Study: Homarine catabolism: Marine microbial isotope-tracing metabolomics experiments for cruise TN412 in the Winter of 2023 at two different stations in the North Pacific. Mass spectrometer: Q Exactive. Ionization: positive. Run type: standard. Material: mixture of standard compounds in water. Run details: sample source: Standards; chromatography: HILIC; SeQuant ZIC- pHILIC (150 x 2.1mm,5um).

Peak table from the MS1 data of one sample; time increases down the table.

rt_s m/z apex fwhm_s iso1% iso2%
13 636.793 3.7e4 17 - -
14 235.081 5.6e4 50 - -
14 270.038 5.0e4 34 - -
14 97.040 3.5e4 5 - -
15 166.975 8.9e4 21 - -
15 193.095 6.0e4 37 - -
15 188.027 4.1e4 15 - -
15 136.112 3.8e4 25 - -
15 149.117 3.5e4 7 - -
15 139.098 3.3e4 6 - -
16 116.107 1.1e5 109 - -
16 285.200 7.1e4 29 - -
16 316.189 5.3e4 15 - -
16 112.421 4.1e4 14 - -
16 153.139 3.7e4 11 - -
17 103.087 2.1e5 5 - -
17 99.075 3.8e4 9 - -
17 130.065 3.3e4 9 - -
17 213.094 3.0e4 49 - -
18 335.978 4.7e4 81 - -
18 66.035 3.5e4 6 - -
18 154.098 3.2e4 10 - -
19 107.967 7.7e4 20 - -
20 117.102 4.3e4 63 - -
20 484.899 3.4e4 22 - -
21 60.082 6.9e4 25 - -
21 460.269 3.2e4 12 - -
23 340.268 8.2e4 37 - -
24 429.279 4.8e4 7 - -
25 96.045 3.1e4 6 - -
26 95.025 1.0e5 32 - -
26 105.043 4.1e4 23 - -
26 758.821 3.1e4 8 - -
27 112.421 5.3e4 12 - -
27 258.054 3.5e4 8 - -
27 268.893 3.1e4 22 - -
28 126.103 3.9e4 9 - -
28 66.035 3.5e4 14 - -
28 112.050 3.4e4 8 - -
28 138.103 3.1e4 6 - -
